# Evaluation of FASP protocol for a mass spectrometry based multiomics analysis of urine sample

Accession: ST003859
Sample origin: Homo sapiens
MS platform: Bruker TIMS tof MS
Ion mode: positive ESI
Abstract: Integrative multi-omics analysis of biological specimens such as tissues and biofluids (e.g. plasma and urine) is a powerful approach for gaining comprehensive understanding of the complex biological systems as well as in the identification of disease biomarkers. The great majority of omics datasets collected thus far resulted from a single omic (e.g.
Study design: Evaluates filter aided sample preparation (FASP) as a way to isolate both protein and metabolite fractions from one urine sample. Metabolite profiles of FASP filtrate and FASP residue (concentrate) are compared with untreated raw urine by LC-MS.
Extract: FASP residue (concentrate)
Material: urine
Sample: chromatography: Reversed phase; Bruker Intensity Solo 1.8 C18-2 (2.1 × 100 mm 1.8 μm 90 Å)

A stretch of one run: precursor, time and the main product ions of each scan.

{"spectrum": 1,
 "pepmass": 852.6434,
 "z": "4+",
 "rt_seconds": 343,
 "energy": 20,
 "msms": [[121.0279, 42], [129.1024, 41], [204.0857, 38], [214.1207, 37], [274.0907, 100], [298.0449, 31], [622.2789, 30], [701.3162, 30], [707.6603, 32], [719.9818, 36], [775.6865, 30], [775.9996, 30], [790.9747, 78], [840.8748, 30], [847.7705, 32], [848.3882, 33], [852.6390, 95], [877.1390, 36]]}

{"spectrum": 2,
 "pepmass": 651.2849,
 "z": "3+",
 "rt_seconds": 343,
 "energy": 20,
 "msms": [[116.0690, 28], [126.0554, 25], [151.0376, 24], [167.0323, 39], [197.0441, 31], [201.1253, 39], [232.0816, 27], [241.6515, 25], [274.0927, 85], [276.0966, 34], [292.0995, 40], [604.3021, 74], [604.8088, 69], [674.3379, 30], [685.3306, 100], [685.8313, 68], [686.3318, 37], [1043.3331, 25]]}

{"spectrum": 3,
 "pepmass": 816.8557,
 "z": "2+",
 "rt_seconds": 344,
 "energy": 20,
 "msms": [[60.0438, 17], [138.0546, 19], [167.0347, 30], [197.0446, 26], [274.0916, 100], [275.0947, 22], [276.0950, 22], [292.1018, 87], [385.2081, 23], [444.7381, 21], [500.2676, 37], [671.3077, 73], [671.8087, 42], [672.3100, 18], [685.3881, 31], [781.3198, 19], [816.8576, 46], [818.8325, 22]]}

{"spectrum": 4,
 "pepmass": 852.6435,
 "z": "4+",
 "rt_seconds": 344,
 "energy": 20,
 "msms": [[70.0648, 64], [116.0704, 45], [120.0778, 57], [143.1190, 46], [167.0351, 48], [173.0904, 57], [230.1114, 50], [274.0937, 74], [328.0673, 50], [542.7654, 100], [766.0244, 55], [790.5759, 50], [827.4200, 59], [852.6352, 69], [855.8947, 48], [861.3724, 45], [915.4523, 45], [1074.9904, 58]]}

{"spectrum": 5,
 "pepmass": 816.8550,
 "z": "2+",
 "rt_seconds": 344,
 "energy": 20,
 "msms": [[121.0273, 24], [151.0389, 10], [167.0333, 25], [197.0424, 21], [215.0524, 15], [274.0904, 100], [292.1000, 42], [293.1035, 10], [385.2046, 14], [500.2688, 15], [570.3197, 10], [671.3088, 43], [671.8066, 32], [672.3132, 14], [685.3877, 25], [686.3882, 10], [816.8552, 43], [888.4678, 11]]}

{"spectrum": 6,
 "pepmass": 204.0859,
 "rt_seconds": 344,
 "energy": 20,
 "msms": [[43.0174, 34], [43.0538, 42], [44.0492, 100], [53.0386, 48], [57.0324, 49], [57.0713, 45], [67.0524, 53], [69.0676, 23], [81.0688, 15], [89.0410, 34], [116.0498, 18], [158.0583, 37], [160.0641, 23], [163.0907, 40], [169.1415, 18], [189.0773, 49]]}

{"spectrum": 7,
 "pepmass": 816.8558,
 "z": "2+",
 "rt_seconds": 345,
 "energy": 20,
 "msms": [[60.0440, 9], [126.0547, 17], [167.0334, 11], [179.0325, 17], [197.0431, 22], [256.0819, 10], [274.0913, 100], [292.1024, 47], [385.2073, 13], [500.2675, 21], [590.2859, 13], [671.3084, 50], [671.8088, 36], [672.3145, 18], [685.3870, 21], [686.3893, 11], [816.8549, 38], [818.8340, 9]]}

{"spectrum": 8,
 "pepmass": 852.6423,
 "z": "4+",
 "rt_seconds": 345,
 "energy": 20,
 "msms": [[144.0643, 58], [247.1230, 63], [314.1735, 60], [542.7663, 100], [621.7794, 67], [622.2836, 63], [655.3507, 67], [702.8442, 80], [774.6123, 59], [775.0132, 59], [775.3491, 63], [813.1362, 65], [852.6494, 98], [912.4376, 58], [919.1000, 64], [1021.1354, 59], [1078.8177, 61], [1163.0392, 60]]}

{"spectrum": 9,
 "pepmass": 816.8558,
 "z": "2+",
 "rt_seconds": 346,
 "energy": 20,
 "msms": [[121.0279, 18], [126.0540, 13], [151.0380, 17], [167.0334, 12], [179.0341, 17], [196.0607, 10], [197.0439, 15], [204.0849, 11], [256.0800, 15], [274.0913, 100], [275.0963, 16], [292.1009, 46], [590.2827, 18], [671.3103, 25], [671.8094, 23], [672.3146, 17], [685.3849, 29], [816.8572, 31]]}

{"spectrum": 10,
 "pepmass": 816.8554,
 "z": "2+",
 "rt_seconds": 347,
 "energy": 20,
 "msms": [[167.0324, 39], [179.0330, 17], [196.0600, 18], [197.0439, 21], [274.0909, 100], [275.0942, 29], [292.1009, 60], [293.1080, 20], [385.2064, 16], [500.2704, 18], [570.3224, 21], [590.2820, 16], [590.7807, 24], [671.3104, 39], [671.8071, 45], [685.3862, 26], [816.8570, 51], [888.4702, 18]]}

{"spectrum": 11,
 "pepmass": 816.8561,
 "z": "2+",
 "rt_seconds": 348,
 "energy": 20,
 "msms": [[126.0538, 15], [138.0535, 17], [167.0326, 34], [179.0338, 17], [186.0744, 24], [197.0451, 13], [232.0811, 15], [274.0913, 100], [292.1019, 53], [483.2921, 16], [500.2700, 16], [570.3277, 16], [671.3085, 37], [671.8085, 54], [685.3849, 26], [686.3896, 17], [816.8549, 60], [1050.5201, 14]]}

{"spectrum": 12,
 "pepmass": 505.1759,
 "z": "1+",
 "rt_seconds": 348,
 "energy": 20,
 "msms": [[56.0568, 3], [69.0694, 3], [72.0810, 3], [106.0647, 2], [115.0748, 11], [133.0842, 4], [140.0454, 5], [182.0425, 4], [196.0577, 3], [196.9127, 2], [197.0667, 100], [197.0875, 3], [198.0689, 12], [248.0747, 3], [277.0799, 6], [305.1189, 3], [330.1314, 3], [457.8412, 3]]}

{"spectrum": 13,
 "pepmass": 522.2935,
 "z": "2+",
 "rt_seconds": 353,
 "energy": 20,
 "msms": [[43.0181, 14], [55.0553, 31], [69.0693, 14], [72.0804, 100], [86.0959, 37], [113.0725, 13], [121.0286, 16], [129.1019, 16], [185.1633, 61], [188.0707, 18], [213.1589, 39], [227.1143, 15], [246.1437, 13], [247.1313, 17], [328.1841, 24], [588.3464, 18], [589.0328, 13], [831.4280, 45]]}

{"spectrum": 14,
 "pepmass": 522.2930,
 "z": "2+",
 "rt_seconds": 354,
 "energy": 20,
 "msms": [[44.0494, 19], [55.0533, 22], [72.0806, 100], [86.0959, 54], [133.0591, 40], [185.1644, 100], [188.0706, 48], [205.0957, 41], [213.1617, 41], [261.1448, 28], [472.7656, 26], [513.7856, 32], [522.2936, 27], [588.3471, 22], [716.4007, 29], [814.4118, 24], [831.4294, 73], [832.4294, 31]]}

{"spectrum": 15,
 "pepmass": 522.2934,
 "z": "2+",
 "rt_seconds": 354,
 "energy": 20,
 "msms": [[70.0651, 29], [72.0801, 40], [86.0971, 39], [133.0605, 94], [146.0588, 40], [173.0230, 28], [185.1639, 100], [186.1686, 37], [188.0697, 39], [197.0683, 32], [205.0983, 64], [213.1561, 92], [220.1457, 29], [247.1268, 32], [492.1959, 28], [831.4287, 83], [832.4262, 40], [833.4402, 29]]}

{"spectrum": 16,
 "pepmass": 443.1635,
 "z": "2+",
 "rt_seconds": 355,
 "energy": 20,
 "msms": [[43.0176, 36], [44.0499, 84], [55.0175, 53], [70.0289, 32], [70.0642, 36], [86.0982, 25], [136.0738, 62], [142.0487, 28], [146.0587, 78], [188.0702, 100], [189.0725, 24], [205.0948, 57], [217.0268, 35], [233.0933, 25], [251.1019, 38], [315.1166, 22], [335.6573, 23], [772.2333, 35]]}

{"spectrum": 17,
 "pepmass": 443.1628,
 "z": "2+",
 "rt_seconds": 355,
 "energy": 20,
 "msms": [[43.0177, 100], [44.0493, 38], [45.0328, 24], [55.0158, 21], [70.0637, 52], [74.0054, 62], [118.0639, 21], [136.0750, 75], [142.0496, 25], [146.0586, 60], [188.0705, 51], [205.0964, 30], [212.0647, 21], [221.1282, 20], [554.2725, 33], [669.2967, 34], [722.2570, 20], [773.2386, 18]]}

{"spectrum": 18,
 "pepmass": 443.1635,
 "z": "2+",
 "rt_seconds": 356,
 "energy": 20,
 "msms": [[44.0492, 100], [46.0281, 29], [70.0266, 29], [70.0645, 54], [74.0056, 74], [86.0966, 38], [112.0868, 57], [120.0806, 39], [136.0748, 79], [137.0789, 33], [140.0809, 30], [181.0755, 26], [188.0705, 51], [205.0963, 44], [267.0840, 30], [304.1483, 29], [443.1612, 55], [785.3334, 29]]}

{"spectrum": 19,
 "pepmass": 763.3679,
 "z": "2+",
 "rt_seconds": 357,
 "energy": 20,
 "msms": [[70.0646, 100], [171.0760, 21], [188.0667, 13], [228.0937, 13], [263.1378, 14], [268.1292, 13], [297.1545, 14], [300.1530, 28], [301.1589, 12], [443.1617, 22], [471.5207, 13], [526.2519, 16], [691.3376, 19], [693.5987, 20], [730.1260, 14], [754.3789, 13], [763.3711, 78], [1225.5880, 14]]}

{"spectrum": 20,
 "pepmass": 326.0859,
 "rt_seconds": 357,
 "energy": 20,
 "msms": [[43.0165, 2], [45.0327, 4], [57.0330, 2], [60.0808, 7], [61.0396, 2], [69.0327, 3], [70.0643, 2], [85.0280, 7], [86.0969, 2], [104.0480, 10], [130.0466, 2], [132.0436, 100], [133.0470, 9], [137.0594, 3], [141.0173, 3], [144.1002, 1], [150.0568, 2], [246.0419, 3]]}

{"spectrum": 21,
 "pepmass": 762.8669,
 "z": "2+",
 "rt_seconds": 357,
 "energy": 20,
 "msms": [[70.0661, 64], [132.0452, 18], [203.1036, 23], [211.1056, 19], [269.1320, 26], [274.0892, 30], [300.1528, 64], [301.1558, 24], [367.1972, 21], [424.2185, 31], [463.2242, 24], [470.2224, 19], [535.2485, 33], [567.2724, 47], [568.2775, 39], [691.3396, 26], [762.8658, 100], [1004.4535, 19]]}

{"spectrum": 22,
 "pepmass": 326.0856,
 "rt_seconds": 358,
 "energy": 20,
 "msms": [[45.0331, 3], [53.0380, 3], [56.0504, 1], [70.0641, 2], [73.0280, 1], [85.0292, 6], [104.0486, 10], [132.0438, 100], [133.0472, 9], [137.0592, 3], [141.0175, 2], [148.0094, 1], [150.0514, 2], [152.0702, 1], [177.0534, 1], [261.0315, 3], [280.0303, 2], [308.0278, 4]]}

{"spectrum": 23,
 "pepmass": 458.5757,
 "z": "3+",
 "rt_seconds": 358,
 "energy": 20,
 "msms": [[44.0497, 49], [70.0648, 34], [84.0436, 34], [84.0810, 31], [103.0533, 31], [118.0638, 34], [120.0805, 99], [129.1006, 97], [141.1025, 36], [146.0592, 82], [166.0841, 70], [181.0717, 32], [188.0704, 100], [240.1326, 38], [403.5466, 28], [458.5757, 29], [540.2997, 35], [604.8196, 75]]}

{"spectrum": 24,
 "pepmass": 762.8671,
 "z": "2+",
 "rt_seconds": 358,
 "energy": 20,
 "msms": [[70.0648, 81], [132.0427, 29], [136.0724, 17], [171.0747, 27], [203.1016, 47], [268.1286, 23], [300.1552, 96], [325.1472, 17], [365.1801, 22], [406.2052, 20], [424.2165, 40], [470.2196, 39], [521.2709, 50], [567.2750, 23], [568.2771, 18], [691.3347, 28], [762.8652, 100], [1101.5035, 18]]}

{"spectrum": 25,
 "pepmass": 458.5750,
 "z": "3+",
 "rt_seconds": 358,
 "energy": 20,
 "msms": [[56.0506, 25], [70.0653, 64], [110.0706, 27], [120.0803, 91], [129.1026, 90], [141.1014, 35], [166.0854, 81], [188.0697, 50], [211.1100, 41], [403.5482, 34], [403.8806, 30], [458.5771, 40], [496.7849, 28], [531.2963, 44], [590.8258, 36], [591.3246, 31], [604.8204, 100], [605.3253, 38]]}

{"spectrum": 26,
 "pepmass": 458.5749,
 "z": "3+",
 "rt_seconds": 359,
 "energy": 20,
 "msms": [[70.0650, 21], [84.0815, 22], [112.0870, 15], [120.0803, 100], [121.0847, 16], [129.1026, 24], [141.1012, 19], [166.0849, 34], [181.0724, 27], [188.0709, 21], [197.1031, 18], [211.1063, 17], [452.9091, 20], [458.5739, 36], [526.2991, 21], [540.3020, 32], [590.8201, 23], [604.8229, 34]]}

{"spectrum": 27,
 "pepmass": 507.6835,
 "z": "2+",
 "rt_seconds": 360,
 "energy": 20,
 "msms": [[43.0414, 2], [58.9937, 2], [70.0294, 2], [70.0646, 6], [74.0053, 2], [84.0443, 2], [124.0493, 20], [132.0435, 64], [133.0472, 4], [136.0749, 4], [148.0593, 2], [150.0540, 16], [151.0570, 4], [181.0709, 100], [182.0750, 12], [326.0848, 3], [434.1586, 2], [451.1413, 3]]}

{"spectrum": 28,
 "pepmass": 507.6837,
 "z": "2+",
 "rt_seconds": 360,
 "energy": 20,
 "msms": [[44.0487, 4], [70.0650, 8], [74.0049, 2], [86.0961, 8], [124.0500, 22], [130.0500, 4], [132.0440, 62], [133.0472, 5], [136.0752, 4], [148.0607, 4], [150.0546, 20], [151.0572, 5], [181.0711, 100], [182.0747, 14], [303.1440, 3], [420.6637, 2], [434.1607, 3], [507.6847, 4]]}

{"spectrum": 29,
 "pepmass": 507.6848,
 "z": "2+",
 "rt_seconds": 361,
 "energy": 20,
 "msms": [[43.0592, 3], [44.0492, 3], [74.0056, 5], [124.0503, 14], [132.0436, 47], [133.0475, 6], [136.0754, 7], [142.0473, 6], [148.0605, 3], [150.0537, 25], [181.0709, 100], [182.0752, 6], [251.1030, 3], [303.1444, 5], [411.1536, 3], [434.1544, 4], [451.1382, 4], [507.6840, 4]]}

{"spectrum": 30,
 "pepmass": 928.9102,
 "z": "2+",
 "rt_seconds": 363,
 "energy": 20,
 "msms": [[150.0527, 14], [167.0320, 32], [168.0647, 27], [186.0742, 14], [204.0850, 41], [214.0709, 19], [274.0914, 100], [286.1416, 13], [292.1024, 47], [428.7300, 16], [702.3306, 15], [782.8678, 14], [783.3636, 16], [856.4491, 18], [863.5762, 16], [928.9087, 77], [1199.5793, 14], [1200.5870, 19]]}

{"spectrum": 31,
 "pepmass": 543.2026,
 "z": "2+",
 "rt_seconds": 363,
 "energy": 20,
 "msms": [[44.0494, 39], [45.0526, 15], [60.0451, 15], [70.0647, 46], [117.0329, 16], [145.0271, 26], [148.0614, 23], [177.0540, 100], [191.0949, 19], [192.0496, 16], [217.1314, 16], [461.1617, 18], [486.6621, 35], [486.6918, 15], [520.2006, 16], [543.2005, 24], [631.3183, 17], [656.3420, 25]]}

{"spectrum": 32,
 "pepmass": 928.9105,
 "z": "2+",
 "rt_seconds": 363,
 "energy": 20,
 "msms": [[60.0448, 21], [126.0545, 31], [167.0340, 31], [168.0620, 15], [186.0750, 30], [187.0782, 26], [204.0850, 24], [256.0822, 14], [274.0913, 100], [292.1010, 37], [383.1915, 19], [701.8351, 65], [702.3359, 50], [782.8648, 15], [809.0544, 14], [856.4479, 15], [928.9097, 87], [1199.5822, 22]]}

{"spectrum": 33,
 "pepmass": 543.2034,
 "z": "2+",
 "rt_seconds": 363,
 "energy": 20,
 "msms": [[44.0495, 100], [68.0517, 12], [70.0648, 14], [120.0821, 16], [177.0542, 66], [303.1427, 12], [304.5945, 12], [369.0780, 13], [421.1683, 13], [448.9285, 16], [455.6736, 12], [468.2974, 12], [486.6618, 21], [543.2040, 17], [716.3507, 18], [761.1489, 13], [764.9362, 13], [851.8436, 13]]}

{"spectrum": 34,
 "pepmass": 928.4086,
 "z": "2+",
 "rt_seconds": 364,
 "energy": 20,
 "msms": [[126.0545, 20], [138.0548, 27], [167.0323, 24], [186.0749, 44], [197.0443, 32], [204.0871, 45], [274.0910, 100], [292.1017, 65], [293.1063, 20], [701.8372, 52], [702.3342, 22], [782.8649, 30], [783.8621, 17], [856.4423, 17], [928.4067, 97], [929.9139, 36], [1199.5862, 17], [1201.5941, 19]]}

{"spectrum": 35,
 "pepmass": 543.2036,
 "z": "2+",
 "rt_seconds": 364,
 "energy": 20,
 "msms": [[44.0496, 100], [117.0315, 16], [136.0741, 18], [145.0285, 20], [175.1176, 22], [177.0531, 55], [187.0877, 19], [286.1828, 14], [296.1590, 16], [405.1225, 13], [470.1717, 18], [543.2006, 22], [544.7083, 13], [554.1702, 15], [591.3365, 17], [687.7495, 14], [718.2610, 15], [1016.3558, 14]]}

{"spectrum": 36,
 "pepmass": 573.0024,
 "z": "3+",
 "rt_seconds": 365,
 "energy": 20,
 "msms": [[70.0649, 56], [72.0808, 96], [86.0978, 47], [120.0793, 100], [132.1012, 66], [149.0284, 48], [199.1051, 51], [205.0979, 46], [243.1333, 52], [263.1363, 57], [299.1776, 71], [483.6086, 51], [506.2794, 59], [529.3010, 62], [544.6802, 62], [576.2936, 79], [578.8395, 51], [685.4103, 52]]}

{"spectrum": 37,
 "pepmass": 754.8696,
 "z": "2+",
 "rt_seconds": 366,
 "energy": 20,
 "msms": [[55.0541, 24], [70.0639, 58], [132.0424, 28], [155.0807, 25], [171.0775, 47], [203.1033, 47], [204.0865, 35], [281.0984, 63], [282.1042, 27], [285.1491, 26], [300.1541, 54], [413.1383, 31], [414.1441, 23], [424.2174, 33], [608.3035, 28], [704.0102, 23], [745.8594, 31], [754.8699, 100]]}

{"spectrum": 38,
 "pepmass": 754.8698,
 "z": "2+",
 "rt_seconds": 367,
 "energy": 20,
 "msms": [[114.0671, 24], [124.0378, 20], [127.0850, 22], [132.0442, 23], [155.0818, 41], [181.0340, 23], [203.1037, 20], [228.1330, 27], [274.0907, 20], [300.1535, 91], [424.2138, 24], [521.2719, 39], [551.2844, 21], [593.0416, 29], [681.7336, 32], [691.3314, 22], [746.3707, 32], [754.8671, 100]]}

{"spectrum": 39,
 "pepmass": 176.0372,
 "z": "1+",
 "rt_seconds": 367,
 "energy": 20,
 "msms": [[44.0119, 49], [45.0345, 100], [53.0402, 93], [56.9639, 62], [64.0914, 12], [81.0420, 67], [100.0767, 79], [106.0634, 66], [134.0938, 83], [149.0612, 26], [162.0289, 47]]}

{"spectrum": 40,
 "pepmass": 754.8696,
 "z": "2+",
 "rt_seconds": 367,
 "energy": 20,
 "msms": [[164.0690, 20], [266.1484, 17], [268.1317, 17], [281.0979, 16], [292.1009, 18], [300.1537, 77], [301.1593, 16], [327.1632, 18], [423.2093, 23], [424.2177, 24], [551.2795, 23], [650.8412, 18], [654.3264, 17], [750.3002, 17], [754.8707, 100], [756.3734, 16], [788.3914, 22], [830.1533, 17]]}

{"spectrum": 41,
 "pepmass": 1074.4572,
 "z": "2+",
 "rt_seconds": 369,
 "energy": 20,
 "msms": [[126.0544, 9], [138.0552, 7], [167.0322, 14], [178.0486, 9], [186.0754, 22], [204.0849, 46], [256.0793, 14], [274.0912, 100], [275.0938, 7], [292.1014, 31], [344.1447, 8], [856.4546, 11], [857.4503, 7], [928.3920, 8], [928.9103, 14], [1074.4563, 55], [1199.5867, 14], [1200.5841, 7]]}

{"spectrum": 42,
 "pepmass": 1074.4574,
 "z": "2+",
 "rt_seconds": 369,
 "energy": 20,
 "msms": [[126.0570, 12], [138.0542, 11], [144.0654, 16], [167.0331, 23], [186.0764, 28], [204.0856, 40], [215.0566, 13], [274.0914, 100], [292.1028, 45], [366.1371, 10], [847.8787, 13], [856.4467, 13], [928.4137, 17], [928.9093, 10], [1074.4569, 85], [1199.5818, 16], [1200.5894, 11], [1201.5923, 10]]}

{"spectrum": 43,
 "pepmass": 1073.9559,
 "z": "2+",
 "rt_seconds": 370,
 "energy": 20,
 "msms": [[126.0541, 14], [167.0346, 21], [186.0756, 21], [197.0429, 12], [201.1213, 8], [204.0860, 52], [256.0820, 10], [274.0905, 100], [275.0946, 10], [292.1020, 39], [847.8829, 8], [928.4053, 19], [928.9054, 10], [1073.9574, 61], [1075.4570, 10], [1075.9634, 10], [1199.5865, 22], [1200.5876, 19]]}

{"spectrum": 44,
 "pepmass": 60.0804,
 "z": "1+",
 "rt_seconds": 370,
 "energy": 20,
 "msms": [[44.0498, 100]]}

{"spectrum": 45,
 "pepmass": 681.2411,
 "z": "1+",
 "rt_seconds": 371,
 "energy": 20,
 "msms": [[86.0949, 8], [129.0980, 9], [148.1108, 32], [164.0699, 13], [176.0686, 28], [209.1281, 9], [210.1319, 11], [213.1230, 13], [227.0574, 9], [274.0914, 7], [339.1677, 21], [341.1032, 9], [384.1906, 100], [385.1947, 24], [473.1228, 8], [560.2200, 93], [561.2241, 36], [562.2281, 10]]}

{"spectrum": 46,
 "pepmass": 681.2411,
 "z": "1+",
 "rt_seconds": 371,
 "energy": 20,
 "msms": [[148.1100, 6], [157.0957, 6], [176.0694, 29], [177.0737, 5], [192.0996, 8], [213.1238, 8], [281.0709, 5], [330.1523, 6], [339.1682, 16], [340.1709, 11], [352.0995, 8], [384.1905, 78], [385.1913, 21], [386.1975, 7], [550.5977, 6], [560.2223, 100], [561.2244, 17], [562.2239, 6]]}

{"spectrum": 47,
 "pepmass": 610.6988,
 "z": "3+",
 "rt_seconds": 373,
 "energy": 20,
 "msms": [[45.0534, 54], [46.0313, 60], [84.0437, 61], [132.0818, 53], [156.0744, 55], [208.0951, 91], [209.0799, 77], [226.1180, 100], [273.0734, 55], [518.9718, 77], [521.2473, 58], [533.6472, 64], [571.8391, 56], [573.6071, 51], [610.6922, 72], [613.3730, 59], [656.9024, 73], [851.0013, 71]]}

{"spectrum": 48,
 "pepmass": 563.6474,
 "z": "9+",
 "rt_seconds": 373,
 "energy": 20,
 "msms": [[44.0494, 17], [70.0650, 67], [120.0807, 12], [142.0502, 11], [151.0379, 100], [226.0705, 53], [239.1497, 19], [338.0827, 11], [338.1338, 24], [424.2407, 10], [478.2273, 10], [557.6425, 14], [557.9766, 18], [680.3696, 41], [680.8682, 11], [767.5592, 14], [770.4156, 18], [779.4219, 15]]}

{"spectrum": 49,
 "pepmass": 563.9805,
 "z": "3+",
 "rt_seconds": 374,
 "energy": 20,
 "msms": [[42.0339, 18], [70.0651, 93], [72.0796, 21], [114.0653, 21], [120.0803, 21], [129.1016, 31], [132.1003, 26], [151.0382, 100], [197.1268, 16], [226.0701, 35], [268.1286, 33], [281.1140, 18], [338.1340, 17], [557.6381, 17], [557.9783, 17], [671.8754, 16], [779.4225, 16], [779.9213, 24]]}

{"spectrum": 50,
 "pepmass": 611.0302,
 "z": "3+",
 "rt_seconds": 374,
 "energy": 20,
 "msms": [[70.0642, 40], [86.0966, 25], [121.0292, 25], [129.1016, 35], [151.0373, 100], [209.0790, 27], [209.1310, 27], [330.2016, 21], [385.0746, 31], [495.3191, 24], [529.4716, 21], [546.6324, 25], [566.6711, 21], [567.1018, 25], [615.3440, 32], [751.4476, 51], [850.4953, 36], [1141.0658, 22]]}

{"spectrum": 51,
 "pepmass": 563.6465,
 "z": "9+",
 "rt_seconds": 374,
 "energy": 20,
 "msms": [[70.0647, 100], [132.1013, 16], [151.0376, 73], [183.1115, 15], [226.0688, 17], [268.1295, 17], [320.1216, 19], [333.6815, 14], [381.6733, 13], [430.1918, 12], [455.1780, 13], [459.2100, 13], [515.7303, 12], [557.9777, 14], [558.3122, 16], [566.2264, 12], [672.3616, 15], [680.3652, 18]]}

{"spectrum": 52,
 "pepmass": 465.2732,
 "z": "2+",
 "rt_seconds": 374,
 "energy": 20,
 "msms": [[57.0339, 22], [84.0420, 19], [103.0531, 16], [117.0581, 18], [130.0857, 29], [132.0998, 38], [134.0944, 43], [139.0367, 20], [147.0417, 18], [151.0381, 64], [175.0770, 23], [185.1623, 56], [197.1271, 100], [226.0705, 17], [288.1388, 18], [290.0976, 19], [350.1909, 16], [718.3823, 28]]}

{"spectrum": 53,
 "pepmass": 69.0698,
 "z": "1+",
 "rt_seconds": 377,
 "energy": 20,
 "msms": [[54.0007, 100], [67.2577, 25]]}

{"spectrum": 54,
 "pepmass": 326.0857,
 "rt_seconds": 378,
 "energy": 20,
 "msms": [[41.0373, 10], [45.0330, 13], [53.0390, 14], [55.0173, 13], [67.0529, 10], [71.0121, 9], [72.0819, 9], [73.0269, 12], [85.0268, 14], [95.0121, 14], [105.0365, 8], [119.5800, 8], [141.0174, 22], [150.0542, 100], [151.0567, 9], [151.0747, 12], [171.1000, 7], [196.1065, 8]]}

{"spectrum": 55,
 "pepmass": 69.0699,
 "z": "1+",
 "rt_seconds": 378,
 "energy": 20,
 "msms": [[68.9961, 100]]}

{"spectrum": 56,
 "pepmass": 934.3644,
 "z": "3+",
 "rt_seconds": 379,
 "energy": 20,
 "msms": [[70.0653, 32], [120.0776, 33], [127.0836, 33], [138.0541, 30], [155.0826, 27], [189.0864, 100], [212.1014, 30], [274.0923, 46], [759.2811, 41], [776.6158, 27], [828.2516, 39], [870.3092, 30], [897.2991, 30], [899.3897, 37], [925.4266, 27], [928.6929, 29], [934.3605, 70], [935.9285, 28]]}

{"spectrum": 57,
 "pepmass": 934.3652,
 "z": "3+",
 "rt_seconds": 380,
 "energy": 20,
 "msms": [[189.0880, 30], [307.1377, 20], [401.1738, 16], [453.1849, 18], [519.2449, 16], [556.2579, 16], [656.3333, 16], [759.8536, 16], [763.6096, 20], [770.9580, 17], [825.9739, 16], [858.7211, 16], [868.5771, 16], [900.0251, 18], [932.8605, 16], [934.3685, 100], [936.0169, 22], [936.3636, 16]]}

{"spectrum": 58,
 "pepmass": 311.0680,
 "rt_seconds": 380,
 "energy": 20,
 "msms": [[42.0334, 8], [43.0182, 25], [45.0341, 10], [55.0539, 10], [56.0495, 9], [60.0453, 9], [60.0819, 7], [85.0269, 13], [130.0503, 13], [136.0390, 13], [148.0386, 22], [152.0164, 17], [153.0201, 10], [162.0212, 11], [180.0108, 100], [181.0160, 11], [206.0265, 15], [269.0554, 9]]}

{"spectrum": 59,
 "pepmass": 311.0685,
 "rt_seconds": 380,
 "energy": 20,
 "msms": [[43.0180, 12], [45.0330, 9], [53.0386, 5], [56.0493, 15], [60.0800, 5], [66.0334, 5], [84.0441, 8], [85.0285, 9], [120.9939, 5], [125.0041, 5], [130.0506, 5], [148.0376, 7], [149.0601, 5], [150.0536, 5], [152.0157, 16], [162.0207, 10], [180.0104, 100], [206.0270, 19]]}

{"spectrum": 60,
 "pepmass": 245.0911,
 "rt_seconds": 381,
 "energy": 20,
 "msms": [[41.0382, 30], [43.0186, 20], [43.0546, 27], [44.0496, 85], [46.0650, 23], [55.0177, 28], [55.0560, 18], [56.0491, 51], [60.0811, 37], [69.0700, 27], [70.0284, 100], [85.0283, 52], [86.0957, 82], [91.0544, 18], [112.0214, 22], [130.0655, 20], [164.0698, 32], [210.1475, 18]]}
